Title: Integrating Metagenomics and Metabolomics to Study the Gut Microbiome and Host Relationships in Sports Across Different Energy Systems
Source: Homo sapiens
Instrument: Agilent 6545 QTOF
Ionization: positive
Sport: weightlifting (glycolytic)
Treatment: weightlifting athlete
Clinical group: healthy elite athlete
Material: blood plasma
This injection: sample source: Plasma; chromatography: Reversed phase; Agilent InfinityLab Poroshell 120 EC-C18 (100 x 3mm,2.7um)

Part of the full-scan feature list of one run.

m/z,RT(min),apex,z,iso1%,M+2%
169.035,0.65,1.6e4,-,-,-
160.061,0.67,1.1e6,1,10,1
132.066,0.67,6.7e5,1,6,1
293.099,0.67,6.1e5,1,12,2
247.093,0.67,1.1e5,1,10,2
86.060,0.67,4.9e4,1,5,1
952.173,0.67,1.9e4,1,37,16
136.076,0.67,1.2e4,-,-,-
660.082,0.67,1.0e4,1,35,-
623.136,0.67,1.0e4,1,20,8
123.044,0.67,9.2e3,-,-,-
114.055,0.69,2.6e5,1,6,1
930.191,0.69,5.0e4,1,38,15
102.055,0.69,3.6e4,-,-,-
638.101,0.69,2.8e4,1,35,-
74.060,0.69,1.7e4,1,6,-
101.047,0.69,1.5e4,-,-,-
56.050,0.69,1.4e4,-,-,-
317.056,0.70,1.3e4,1,16,-
187.072,0.72,1.0e4,-,-,-
169.036,0.79,1.4e5,1,6,-
204.123,0.79,7.2e4,1,10,-
126.030,0.79,2.4e4,-,-,-
141.041,0.79,2.4e4,-,-,-
152.009,0.79,2.1e4,-,-,-
302.020,0.79,1.7e4,1,21,-
137.046,0.79,1.6e4,-,-,-
144.102,0.79,1.2e4,-,-,-
346.010,0.80,2.6e4,-,-,-
347.017,0.80,1.0e4,1,22,-
95.049,0.82,2.1e4,1,15,-
121.065,0.82,1.5e4,1,6,28
118.065,0.82,1.3e4,-,-,-
103.055,0.82,1.0e4,1,11,-
136.076,0.84,1.8e5,1,10,-
123.044,0.84,1.3e5,1,8,-
119.049,0.84,8.9e4,1,8,-
165.055,0.84,2.7e4,1,13,-
147.044,0.84,2.3e4,-,-,-
77.039,0.84,2.2e4,1,7,-
182.081,0.84,1.3e4,-,-,-
107.049,0.84,1.0e4,-,-,-
136.039,0.90,9.8e3,-,-,-
153.066,0.92,2.2e4,1,11,-
229.155,0.97,3.5e4,1,12,-
218.139,1.00,2.4e4,1,14,-
262.165,1.03,8.9e3,1,17,-
100.076,1.35,9.3e4,1,6,1
118.065,1.36,1.2e4,-,-,-
120.081,1.38,7.5e5,1,11,-
103.055,1.38,3.0e5,1,9,1
77.039,1.38,7.1e4,1,7,1
107.049,1.38,2.8e4,1,7,-
166.087,1.38,2.1e4,1,10,-
119.073,1.38,1.4e4,-,-,-
102.047,1.38,1.0e4,-,-,-
95.049,1.40,1.5e4,1,6,-
105.045,1.40,1.2e4,1,7,-
181.072,1.69,9.4e3,1,12,-
126.091,1.97,1.1e4,-,-,-
922.010,2.01,1.0e5,1,23,-
232.154,2.01,1.1e4,1,12,-
78.997,2.35,1.3e4,-,-,-
132.081,2.45,7.7e4,1,10,-
143.073,2.45,7.1e4,-,-,-
159.092,2.45,6.1e4,1,17,1
170.060,2.45,5.8e4,1,15,-
117.069,2.45,2.2e4,-,-,-
188.071,2.47,4.9e5,1,13,1
146.060,2.47,2.6e5,1,12,1
118.065,2.47,1.9e5,1,9,1
144.081,2.47,1.9e5,1,12,-
205.097,2.47,6.2e4,1,13,2
117.057,2.47,4.9e4,-,-,-
142.065,2.47,4.6e4,-,-,-
115.054,2.47,4.3e4,1,12,-
130.065,2.47,3.9e4,1,17,-
118.086,2.47,2.5e4,1,8,-
160.075,2.47,1.4e4,1,11,-
72.937,2.75,2.5e4,-,-,-
188.071,2.95,6.9e4,1,13,-
146.060,2.95,2.1e4,-,-,-
118.065,2.95,1.4e4,1,10,-
144.081,2.95,1.3e4,-,-,-
195.088,3.16,1.2e4,-,-,-
246.170,3.23,1.7e4,1,15,-
105.034,3.23,9.2e3,-,-,-
585.375,3.24,1.1e4,1,44,-
130.050,3.33,2.1e4,-,-,-
99.948,3.76,1.2e4,1,6,-
453.344,4.23,9.5e3,1,25,-
260.186,4.47,9.1e3,-,-,-
453.344,4.50,1.1e4,1,24,-
304.212,4.60,1.2e4,-,-,-
130.065,5.27,1.6e4,1,15,-
98.984,5.32,3.2e4,-,-,-
286.202,5.46,3.0e4,1,13,-
585.271,5.52,7.8e4,1,35,-
286.201,5.57,1.2e4,1,21,-
310.202,6.30,1.2e4,1,23,-
363.217,6.31,4.7e4,1,24,-
288.217,6.33,4.2e4,1,19,-
332.244,6.35,9.6e3,1,11,-
271.206,6.99,2.4e4,1,22,-
253.195,6.99,1.2e4,1,23,-
314.233,7.25,4.1e4,1,21,-
314.233,7.49,2.5e4,1,25,-
181.086,7.52,2.6e4,1,10,-
737.623,7.52,1.2e4,3,86,-
829.574,7.54,1.6e4,2,67,-
829.949,7.54,1.5e4,-,-,-
737.734,7.54,1.5e4,-,-,-
948.225,7.54,1.4e4,-,-,-
947.938,7.54,1.2e4,-,-,-
948.368,7.54,9.3e3,-,-,-
829.824,7.55,1.6e4,-,-,-
948.082,7.55,1.5e4,1,10,-
737.512,7.55,9.5e3,3,127,-
585.271,7.58,2.4e5,1,35,7
829.699,7.58,1.9e4,-,-,-
412.285,7.68,1.2e4,1,38,-
430.295,7.68,9.8e3,1,36,-
466.316,7.68,9.5e3,1,35,-
328.249,7.80,9.1e3,1,26,-
316.249,7.87,9.2e4,1,18,-
158.154,8.01,4.1e4,1,9,-
512.335,8.18,2.0e4,1,28,-
343.296,8.53,2.2e4,-,-,-
981.616,8.53,1.1e4,-,-,-
342.264,8.53,1.0e4,1,21,-
240.232,8.54,2.7e4,1,16,-
981.503,8.54,9.5e3,3,116,-
986.058,8.57,1.9e4,-,-,-
985.945,8.57,1.4e4,3,97,-
986.393,8.57,1.2e4,-,-,-
1093.307,8.59,1.4e4,-,-,-
1093.181,8.59,1.0e4,2,68,-
1093.055,8.59,8.8e3,2,102,-
289.294,8.61,1.9e4,-,-,-
979.724,8.62,8.1e4,-,-,-
979.613,8.62,6.5e4,3,130,-
979.501,8.62,3.7e4,3,232,-
882.153,8.62,1.6e4,-,-,-
881.753,8.62,1.2e4,2,96,-
980.058,8.64,5.5e4,-,-,-
1086.556,8.64,3.2e4,-,-,-
881.953,8.64,2.0e4,-,-,-
980.392,8.64,1.9e4,-,-,-
881.852,8.64,1.6e4,-,-,-
979.389,8.64,1.5e4,-,-,-
1085.679,8.64,1.2e4,-,-,-
965.271,8.64,1.0e4,3,251,-
1086.237,8.64,9.9e3,-,-,-
1086.181,8.66,6.7e4,1,4,-
1086.055,8.66,6.1e4,-,-,-
1085.930,8.66,5.0e4,2,82,-
1085.804,8.66,2.8e4,2,197,-
965.495,8.66,2.5e4,-,-,-
1086.681,8.66,2.3e4,-,-,-
965.384,8.66,2.0e4,3,103,-
965.828,8.66,1.9e4,-,-,-
882.054,8.66,1.7e4,-,-,-
288.290,8.71,1.7e5,1,20,2
342.264,8.72,9.3e3,1,25,-
1087.186,8.79,2.6e4,1,7,-
1086.935,8.79,1.2e4,2,205,-
149.023,8.81,8.1e4,1,11,-
1087.312,8.81,2.6e4,1,6,-
1087.061,8.81,1.9e4,2,102,-
121.028,8.81,1.1e4,1,16,-
1087.811,8.82,9.3e3,1,9,-
1071.304,8.84,8.9e3,-,-,-
414.301,8.87,3.1e4,1,26,-
432.311,8.87,1.5e4,1,28,-
342.265,8.87,9.8e3,-,-,-
288.291,8.92,1.0e6,1,22,2
106.086,8.92,2.3e4,-,-,-
244.264,8.95,1.0e4,1,22,-
209.060,9.07,9.2e3,1,15,-
414.301,9.12,1.7e4,1,32,-
368.280,9.14,2.0e4,1,27,-
228.269,9.15,1.5e4,1,18,31
288.291,9.17,9.0e5,1,21,2
270.280,9.17,1.3e4,-,-,-
230.248,9.19,4.3e4,1,19,-
209.117,9.22,3.6e4,1,14,-
344.280,9.22,2.9e4,1,24,-
244.264,9.22,1.5e4,1,15,-
332.316,9.25,1.6e4,1,15,-
286.144,9.27,4.3e4,1,19,2
98.984,9.28,4.7e4,-,-,-
286.144,9.40,2.1e4,1,18,-
1087.252,9.43,1.7e4,-,-,-
1087.317,9.43,1.6e4,1,21,5
1087.190,9.43,1.6e4,1,25,6
1087.381,9.43,1.4e4,1,29,-
1087.130,9.43,1.2e4,1,18,-
1023.357,9.43,1.1e4,1,22,-
1087.004,9.43,9.3e3,2,96,-
1023.238,9.43,9.3e3,1,23,-
286.275,9.45,1.6e4,-,-,-
1079.250,9.45,1.2e4,-,-,-
1087.067,9.45,1.2e4,1,14,-
268.264,9.45,1.2e4,-,-,-
1079.128,9.45,9.3e3,1,16,-
1079.312,9.47,1.0e4,-,-,-
1079.188,9.50,9.0e3,-,-,-
286.144,9.53,1.3e4,-,-,-
370.296,9.81,2.7e4,1,25,-
371.328,9.93,1.1e4,1,25,-
268.264,9.93,9.7e3,1,18,-
468.309,9.94,2.6e4,1,24,6
416.254,9.94,8.9e3,-,-,-
415.213,9.96,4.1e5,1,24,4
119.086,9.96,2.0e5,1,10,1
437.194,9.96,7.5e4,1,27,5
135.081,9.96,6.4e4,1,11,-
453.168,9.96,5.5e4,1,28,11
281.139,9.96,4.4e4,1,15,-
107.086,9.96,3.2e4,1,9,-
432.239,9.96,1.8e4,1,22,-
846.444,9.96,1.0e4,-,-,-
251.128,9.99,3.0e4,1,17,-
205.122,9.99,9.9e3,1,24,-
316.322,10.03,1.2e5,1,21,3
288.254,10.06,1.5e4,1,22,-
264.269,10.09,2.4e4,1,26,-
380.257,10.09,1.4e4,1,27,-
270.316,10.14,5.2e4,1,20,-
518.325,10.18,9.1e3,1,27,-
299.139,10.19,9.4e3,1,16,-
184.074,10.21,9.8e3,-,-,-
468.309,10.23,2.5e5,1,23,4
490.291,10.23,1.5e4,1,22,-
104.107,10.23,1.1e4,-,-,-
316.322,10.24,5.8e5,1,22,2
542.324,10.26,1.3e4,1,30,-
106.086,10.26,9.4e3,-,-,-
518.325,10.39,7.1e4,1,27,-
494.325,10.39,6.9e4,1,30,4
184.074,10.39,1.6e4,1,6,-
542.325,10.46,8.1e4,1,29,7
316.322,10.47,4.7e5,1,20,2
149.060,10.47,1.8e4,1,15,-
337.105,10.47,1.3e4,1,18,-
105.033,10.47,9.5e3,1,13,-
512.335,10.51,2.6e4,1,26,-
372.311,10.51,1.4e4,1,24,-
518.325,10.52,1.0e5,1,30,6
357.279,10.54,1.7e4,1,22,-
452.278,10.57,1.0e4,1,26,-
304.301,10.59,1.2e5,1,22,3
494.326,10.64,6.4e5,1,27,5
516.307,10.64,4.0e4,1,29,-
104.107,10.64,2.0e4,1,6,-
184.074,10.64,1.8e4,1,6,-
532.280,10.64,9.3e3,-,-,-
536.294,10.64,9.1e3,1,28,-
482.325,10.65,1.9e4,1,19,-
223.064,10.67,1.0e4,1,18,-
478.294,10.84,2.8e4,1,26,5
337.274,10.84,2.6e4,1,21,-
526.293,10.89,9.0e3,-,-,-
520.342,10.90,1.2e6,1,34,6
184.074,10.90,1.6e5,1,6,1
542.323,10.90,8.8e4,1,24,-
1039.673,10.90,4.3e4,1,57,-
521.390,10.90,3.5e4,-,-,-
558.296,10.90,2.4e4,1,32,-
502.293,10.90,1.7e4,1,29,-
125.000,10.90,1.6e4,-,-,-
104.107,10.90,1.4e4,-,-,-
361.274,10.90,1.1e4,1,26,-
619.258,10.90,1.0e4,1,44,13
603.293,10.90,1.0e4,1,61,15
562.309,10.90,9.1e3,1,40,-
398.327,10.92,9.4e3,1,28,-
482.325,10.93,1.4e5,1,26,5
568.340,10.93,5.6e4,1,32,8
504.307,10.93,1.1e4,1,27,-
544.341,10.95,3.1e5,1,29,6
566.323,10.95,2.4e4,1,27,-
223.133,10.97,2.1e4,-,-,-
478.294,11.07,2.3e5,1,23,4
526.293,11.07,7.4e4,1,29,7
337.274,11.07,2.7e4,1,28,-
500.275,11.07,1.1e4,1,35,-
502.293,11.10,1.4e5,1,26,5
361.274,11.10,1.3e4,1,23,-
568.341,11.12,2.6e5,1,33,7
542.323,11.12,9.2e4,1,32,-
502.331,11.12,2.5e4,1,32,5
558.296,11.12,2.4e4,1,46,22
1092.586,11.12,1.8e4,1,65,24
1021.627,11.12,1.8e4,-,-,-
562.309,11.12,1.0e4,1,36,22
521.346,11.13,1.3e6,1,24,3
1039.676,11.13,1.1e6,1,61,19
184.074,11.13,9.2e4,1,7,-
1061.655,11.13,4.8e4,1,74,-
1066.129,11.13,1.8e4,2,179,-
1050.658,11.13,1.6e4,2,143,-
547.299,11.13,1.3e4,2,45,-
619.258,11.13,1.3e4,1,29,13
546.796,11.13,1.2e4,1,52,31
791.987,11.13,1.0e4,2,82,-
548.300,11.13,9.0e3,2,39,-
1077.630,11.13,9.0e3,2,122,-
1063.674,11.15,3.8e5,1,58,17
1087.672,11.15,8.9e4,1,58,23
104.107,11.15,7.1e4,1,6,-
1063.158,11.15,1.2e4,-,-,-
544.342,11.17,1.2e6,1,37,7
545.391,11.17,4.3e4,-,-,-
1085.655,11.17,2.4e4,1,69,-
566.323,11.18,4.9e4,1,32,-
582.296,11.18,1.3e4,1,34,13
448.343,11.25,1.3e4,1,24,-
424.343,11.27,1.2e5,1,27,4
570.355,11.28,1.1e4,1,33,-
298.347,11.31,1.8e5,1,21,2
313.274,11.31,1.1e4,1,22,-
454.294,11.31,1.0e4,1,21,-
508.340,11.33,3.4e4,1,30,6
520.340,11.36,1.3e5,1,30,6
497.345,11.38,8.5e5,1,18,2
184.074,11.38,4.3e5,1,6,1
991.674,11.38,3.8e5,1,50,15
518.323,11.38,1.1e5,1,28,-
1013.656,11.38,4.9e4,1,61,63
125.000,11.38,3.9e4,-,-,-
534.296,11.38,3.3e4,1,27,12
104.107,11.38,2.5e4,1,10,-
1003.660,11.38,2.4e4,-,-,-
478.330,11.38,1.8e4,1,23,-
498.390,11.38,1.6e4,-,-,-
1044.585,11.38,1.6e4,1,51,23
595.258,11.38,1.4e4,-,-,-
1016.638,11.38,1.3e4,1,37,-
1016.672,11.38,1.3e4,-,-,-
755.986,11.38,1.1e4,1,30,-
1080.563,11.38,1.1e4,1,50,51
596.264,11.38,8.9e3,1,24,51
98.984,11.40,1.1e4,-,-,-
496.343,11.41,1.3e6,-,-,-
528.309,11.43,9.2e3,1,37,-
546.356,11.45,1.3e5,1,30,7
570.356,11.48,7.5e4,1,37,8
431.316,11.50,2.4e4,1,33,-
332.332,11.53,1.3e4,1,29,-
118.086,11.58,9.6e3,-,-,-
454.294,11.60,8.9e4,1,24,4
504.309,11.60,2.0e4,1,28,-
235.170,11.60,1.8e4,1,17,-
313.274,11.60,1.5e4,1,24,-
991.680,11.66,1.5e6,1,88,34
497.348,11.66,1.5e6,1,34,5
496.457,11.66,4.3e5,-,-,-
184.073,11.66,1.8e5,1,7,1
104.107,11.66,1.0e5,1,5,-
478.330,11.66,4.6e4,1,27,-
1018.129,11.66,3.0e4,2,158,-
125.000,11.66,1.9e4,-,-,-
770.966,11.66,1.8e4,2,59,-
523.299,11.66,1.5e4,2,45,-
524.300,11.66,1.3e4,2,66,-
522.797,11.66,1.3e4,1,54,69
755.987,11.66,1.1e4,2,87,-
770.464,11.66,1.0e4,-,-,-
546.357,11.68,4.0e5,1,28,5
1041.690,11.68,1.9e5,1,57,17
498.390,11.68,4.6e4,-,-,-
258.110,11.68,1.4e4,-,-,-
515.314,11.68,9.7e3,2,52,-
1013.656,11.69,6.3e4,1,60,-
1002.657,11.69,1.8e4,2,120,-
595.258,11.69,1.3e4,-,-,-
1029.630,11.69,1.2e4,1,55,23
518.323,11.71,1.2e5,1,27,5
534.296,11.71,3.3e4,1,24,12
1015.639,11.71,3.3e4,1,55,-
1044.585,11.71,1.9e4,1,63,-
480.309,11.73,1.4e4,1,30,-
339.289,11.73,1.3e4,1,16,-
1080.563,11.73,1.0e4,1,56,40
400.343,11.74,1.3e5,1,25,-
522.357,11.79,8.1e5,1,30,5
544.339,11.79,5.7e4,1,30,-
560.312,11.79,1.5e4,1,31,13
528.310,11.79,1.4e4,1,26,-
1043.706,11.79,1.2e4,1,55,-
332.332,11.81,9.4e4,1,27,3
570.356,11.86,4.7e4,1,34,6
284.332,11.88,5.4e4,1,20,-
480.309,11.97,1.3e5,1,23,4
339.290,11.97,1.9e4,1,18,-
510.356,11.97,9.2e3,1,29,-
426.359,12.01,1.8e5,1,27,-
546.356,12.02,3.7e4,1,35,6
438.299,12.02,1.8e4,1,25,-
